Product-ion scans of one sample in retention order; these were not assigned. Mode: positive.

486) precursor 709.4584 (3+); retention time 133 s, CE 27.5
m/z 147.336 | i 126
m/z 171.290 | i 141
m/z 177.112 | i 714
m/z 183.064 | i 159
m/z 219.174 | i 274
m/z 220.178 | i 198
m/z 307.263 | i 433
m/z 325.272 | i 1000
m/z 425.430 | i 197
m/z 668.268 | i 242
m/z 1091.578 | i 256

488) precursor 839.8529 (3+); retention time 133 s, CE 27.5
m/z 177.112 | i 911
m/z 195.122 | i 333
m/z 221.138 | i 333
m/z 239.148 | i 277
m/z 283.177 | i 400
m/z 305.248 | i 336
m/z 307.264 | i 1000
m/z 308.267 | i 308
m/z 309.279 | i 636
m/z 415.265 | i 408
m/z 777.586 | i 349
m/z 1232.778 | i 379
m/z 2069.277 | i 553
m/z 2399.729 | i 473

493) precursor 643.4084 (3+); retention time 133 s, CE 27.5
m/z 133.086 | i 202
m/z 136.985 | i 119
m/z 283.019 | i 1000
m/z 410.630 | i 192
m/z 485.644 | i 187
m/z 948.368 | i 222
m/z 1510.797 | i 272
m/z 1604.552 | i 281

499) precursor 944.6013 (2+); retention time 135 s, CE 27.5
m/z 131.070 | i 80
m/z 133.086 | i 1000
m/z 173.681 | i 63
m/z 177.112 | i 262
m/z 178.717 | i 63
m/z 206.862 | i 64
m/z 281.246 | i 80
m/z 307.265 | i 310
m/z 309.279 | i 195
m/z 325.274 | i 665
m/z 463.258 | i 116
m/z 476.626 | i 91
m/z 581.601 | i 83
m/z 728.156 | i 113

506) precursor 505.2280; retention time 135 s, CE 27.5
m/z 91.954 | i 695
m/z 103.848 | i 283
m/z 221.110 | i 361
m/z 249.820 | i 329
m/z 457.471 | i 368
m/z 505.232 | i 1000

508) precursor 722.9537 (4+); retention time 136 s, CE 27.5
m/z 261.190 | i 269
m/z 281.249 | i 609
m/z 287.152 | i 296
m/z 300.715 | i 343
m/z 307.261 | i 480
m/z 309.279 | i 1000
m/z 327.201 | i 397
m/z 331.177 | i 319
m/z 419.230 | i 334
m/z 530.652 | i 330
m/z 762.062 | i 389
m/z 1804.771 | i 393
m/z 2203.465 | i 489
m/z 2519.490 | i 480

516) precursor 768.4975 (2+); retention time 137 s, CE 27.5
m/z 109.065 | i 83
m/z 109.101 | i 112
m/z 123.117 | i 77
m/z 131.071 | i 81
m/z 133.086 | i 1000
m/z 137.060 | i 91
m/z 155.071 | i 106
m/z 175.097 | i 76
m/z 177.113 | i 251
m/z 281.249 | i 69
m/z 307.263 | i 206
m/z 309.281 | i 147
m/z 325.275 | i 579
m/z 327.203 | i 72

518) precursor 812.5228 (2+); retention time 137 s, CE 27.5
m/z 131.070 | i 136
m/z 133.086 | i 1000
m/z 137.060 | i 98
m/z 175.097 | i 97
m/z 177.113 | i 330
m/z 199.133 | i 102
m/z 239.149 | i 95
m/z 245.226 | i 101
m/z 281.248 | i 128
m/z 307.264 | i 345
m/z 309.280 | i 212
m/z 325.274 | i 974
m/z 331.178 | i 95
m/z 812.520 | i 127

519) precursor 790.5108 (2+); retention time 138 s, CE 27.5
m/z 111.044 | i 93
m/z 133.086 | i 1000
m/z 155.071 | i 109
m/z 177.113 | i 255
m/z 239.149 | i 126
m/z 243.124 | i 75
m/z 245.227 | i 81
m/z 281.248 | i 99
m/z 283.176 | i 71
m/z 287.150 | i 77
m/z 307.264 | i 396
m/z 309.280 | i 163
m/z 325.274 | i 714
m/z 331.176 | i 69

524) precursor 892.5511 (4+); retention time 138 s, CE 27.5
m/z 281.250 | i 242
m/z 283.177 | i 319
m/z 284.178 | i 137
m/z 307.264 | i 575
m/z 309.280 | i 1000
m/z 325.274 | i 335
m/z 327.202 | i 463
m/z 371.229 | i 464
m/z 415.256 | i 197
m/z 419.231 | i 173
m/z 459.285 | i 197
m/z 1278.884 | i 207
m/z 1487.401 | i 251
m/z 2652.769 | i 227

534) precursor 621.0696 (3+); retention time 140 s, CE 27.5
m/z 133.086 | i 433
m/z 196.282 | i 211
m/z 203.181 | i 258
m/z 250.900 | i 240
m/z 255.231 | i 250
m/z 269.227 | i 524
m/z 284.127 | i 234
m/z 287.235 | i 450
m/z 335.076 | i 253
m/z 361.277 | i 1000
m/z 471.983 | i 231
m/z 556.674 | i 231
m/z 655.164 | i 274
m/z 1133.639 | i 309

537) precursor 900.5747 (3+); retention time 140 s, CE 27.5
m/z 199.133 | i 94
m/z 221.137 | i 96
m/z 239.150 | i 116
m/z 243.123 | i 118
m/z 281.250 | i 94
m/z 283.177 | i 146
m/z 307.265 | i 694
m/z 309.278 | i 381
m/z 310.283 | i 169
m/z 325.274 | i 1000
m/z 327.202 | i 124
m/z 419.231 | i 92
m/z 1135.426 | i 101
m/z 1351.980 | i 101

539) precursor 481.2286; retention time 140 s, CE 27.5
m/z 54.999 | i 158
m/z 91.950 | i 741
m/z 104.107 | i 789
m/z 146.982 | i 591
m/z 184.074 | i 839
m/z 185.078 | i 345
m/z 245.222 | i 172
m/z 344.266 | i 175
m/z 357.243 | i 175
m/z 445.881 | i 188
m/z 481.230 | i 1000

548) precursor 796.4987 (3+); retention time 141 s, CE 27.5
m/z 175.097 | i 110
m/z 177.113 | i 674
m/z 199.097 | i 120
m/z 239.150 | i 171
m/z 243.124 | i 141
m/z 281.249 | i 267
m/z 283.177 | i 214
m/z 307.264 | i 400
m/z 308.268 | i 149
m/z 309.280 | i 1000
m/z 310.282 | i 185
m/z 327.203 | i 172
m/z 371.231 | i 145
m/z 611.788 | i 112

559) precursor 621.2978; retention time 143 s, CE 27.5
m/z 87.044 | i 313
m/z 89.060 | i 1000
m/z 91.950 | i 953
m/z 91.955 | i 317
m/z 129.055 | i 309
m/z 133.087 | i 431
m/z 269.227 | i 493
m/z 287.239 | i 472
m/z 352.940 | i 277
m/z 462.508 | i 288

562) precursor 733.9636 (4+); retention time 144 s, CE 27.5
m/z 221.140 | i 225
m/z 243.125 | i 222
m/z 265.981 | i 211
m/z 281.248 | i 307
m/z 283.176 | i 188
m/z 307.264 | i 843
m/z 308.268 | i 246
m/z 309.279 | i 1000
m/z 310.285 | i 266
m/z 371.226 | i 239
m/z 459.287 | i 209
m/z 533.789 | i 227
m/z 908.113 | i 256
m/z 1128.119 | i 235

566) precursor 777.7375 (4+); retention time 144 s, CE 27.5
m/z 239.150 | i 175
m/z 255.230 | i 202
m/z 307.264 | i 1000
m/z 308.267 | i 274
m/z 309.279 | i 896
m/z 310.282 | i 199
m/z 327.202 | i 408
m/z 371.230 | i 197
m/z 394.461 | i 173
m/z 397.453 | i 186
m/z 773.093 | i 208
m/z 1110.460 | i 214
m/z 1210.681 | i 209
m/z 1342.203 | i 230

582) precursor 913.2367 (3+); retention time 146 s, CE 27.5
m/z 199.097 | i 126
m/z 221.139 | i 113
m/z 239.149 | i 144
m/z 283.176 | i 121
m/z 305.248 | i 267
m/z 307.264 | i 688
m/z 309.278 | i 316
m/z 327.203 | i 146
m/z 375.202 | i 103
m/z 419.229 | i 96
m/z 550.332 | i 207
m/z 568.340 | i 1000
m/z 1209.051 | i 92
m/z 1607.765 | i 91

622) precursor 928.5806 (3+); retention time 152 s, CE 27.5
m/z 239.149 | i 198
m/z 283.177 | i 271
m/z 307.264 | i 1000
m/z 308.267 | i 247
m/z 309.279 | i 895
m/z 310.284 | i 108
m/z 327.202 | i 146
m/z 371.229 | i 125
m/z 415.254 | i 117
m/z 419.229 | i 101
m/z 551.311 | i 104
m/z 2076.334 | i 104
m/z 2174.894 | i 103
m/z 2636.923 | i 108

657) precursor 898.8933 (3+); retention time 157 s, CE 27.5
m/z 195.123 | i 78
m/z 221.139 | i 95
m/z 239.149 | i 161
m/z 243.123 | i 77
m/z 283.177 | i 179
m/z 287.149 | i 102
m/z 307.264 | i 1000
m/z 308.268 | i 151
m/z 309.279 | i 747
m/z 327.203 | i 171
m/z 331.177 | i 88
m/z 371.229 | i 73
m/z 415.257 | i 92
m/z 419.229 | i 124

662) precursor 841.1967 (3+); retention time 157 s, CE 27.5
m/z 175.097 | i 82
m/z 177.113 | i 424
m/z 195.124 | i 79
m/z 199.097 | i 57
m/z 239.150 | i 100
m/z 283.177 | i 116
m/z 283.266 | i 130
m/z 307.264 | i 216
m/z 308.268 | i 72
m/z 309.280 | i 1000
m/z 309.315 | i 56
m/z 310.283 | i 254
m/z 327.203 | i 92
m/z 419.227 | i 74

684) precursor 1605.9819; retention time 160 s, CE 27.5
m/z 146.982 | i 76
m/z 383.258 | i 38
m/z 478.135 | i 34
m/z 483.250 | i 1000
m/z 484.252 | i 294
m/z 507.250 | i 498
m/z 508.255 | i 149
m/z 542.324 | i 677
m/z 542.401 | i 51
m/z 543.329 | i 202
m/z 543.792 | i 34
m/z 566.324 | i 250
m/z 567.327 | i 127
m/z 1276.408 | i 46

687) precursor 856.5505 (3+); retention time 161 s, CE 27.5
m/z 177.113 | i 254
m/z 221.139 | i 41
m/z 239.149 | i 62
m/z 281.248 | i 1000
m/z 283.176 | i 80
m/z 283.263 | i 42
m/z 307.264 | i 93
m/z 309.280 | i 430
m/z 310.283 | i 122
m/z 327.201 | i 65
m/z 331.176 | i 41
m/z 371.230 | i 64
m/z 375.204 | i 54
m/z 415.257 | i 45

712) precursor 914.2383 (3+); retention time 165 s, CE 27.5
m/z 221.139 | i 63
m/z 239.149 | i 82
m/z 283.176 | i 95
m/z 287.150 | i 47
m/z 307.264 | i 209
m/z 308.267 | i 49
m/z 309.280 | i 1000
m/z 310.283 | i 145
m/z 327.202 | i 73
m/z 331.174 | i 49
m/z 371.229 | i 72
m/z 375.203 | i 50
m/z 419.230 | i 49
m/z 463.254 | i 52

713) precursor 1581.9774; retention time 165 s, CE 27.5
m/z 146.982 | i 55
m/z 175.380 | i 20
m/z 483.250 | i 1000
m/z 484.252 | i 308
m/z 501.541 | i 28
m/z 542.324 | i 588
m/z 543.328 | i 227
m/z 789.271 | i 30

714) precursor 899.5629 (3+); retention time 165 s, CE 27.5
m/z 199.097 | i 31
m/z 221.139 | i 49
m/z 239.149 | i 69
m/z 283.176 | i 72
m/z 283.264 | i 43
m/z 287.150 | i 31
m/z 307.264 | i 82
m/z 309.280 | i 1000
m/z 310.282 | i 175
m/z 327.202 | i 68
m/z 371.229 | i 76
m/z 375.203 | i 44
m/z 415.256 | i 41
m/z 459.283 | i 32

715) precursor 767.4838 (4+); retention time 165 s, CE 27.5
m/z 221.139 | i 53
m/z 239.150 | i 78
m/z 283.175 | i 70
m/z 283.265 | i 95
m/z 287.151 | i 33
m/z 307.264 | i 50
m/z 309.280 | i 1000
m/z 310.283 | i 180
m/z 327.202 | i 72
m/z 331.177 | i 39
m/z 371.227 | i 55
m/z 375.203 | i 45
m/z 415.255 | i 45
m/z 459.283 | i 42

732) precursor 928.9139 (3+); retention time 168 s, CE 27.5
m/z 195.123 | i 31
m/z 221.139 | i 35
m/z 239.150 | i 46
m/z 283.175 | i 68
m/z 307.265 | i 46
m/z 309.280 | i 1000
m/z 310.283 | i 172
m/z 327.203 | i 64
m/z 331.179 | i 31
m/z 371.227 | i 53
m/z 375.204 | i 32
m/z 415.257 | i 36
m/z 419.231 | i 30
m/z 463.258 | i 42

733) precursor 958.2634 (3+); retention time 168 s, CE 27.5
m/z 221.139 | i 61
m/z 239.150 | i 41
m/z 283.176 | i 85
m/z 307.264 | i 275
m/z 308.267 | i 62
m/z 309.280 | i 1000
m/z 310.283 | i 128
m/z 327.203 | i 63
m/z 371.230 | i 46
m/z 375.204 | i 51
m/z 415.258 | i 43
m/z 419.230 | i 41
m/z 459.282 | i 43
m/z 463.257 | i 56

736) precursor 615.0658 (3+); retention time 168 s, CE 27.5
m/z 130.771 | i 96
m/z 131.070 | i 126
m/z 133.086 | i 1000
m/z 139.551 | i 92
m/z 177.113 | i 302
m/z 199.098 | i 121
m/z 281.249 | i 963
m/z 287.410 | i 142
m/z 307.265 | i 333
m/z 309.280 | i 211
m/z 536.604 | i 160
m/z 670.087 | i 228

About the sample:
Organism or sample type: Mus musculus
Acquired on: Thermo Q Exactive Orbitrap
Treatment: vehicle
Medium: control diet
Material: blood plasma
Run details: sample source: Plasma; chromatography: Reversed phase; Thermo Acclaim C30 (150 x 2.1mm,3um); diet: ctrl
Title: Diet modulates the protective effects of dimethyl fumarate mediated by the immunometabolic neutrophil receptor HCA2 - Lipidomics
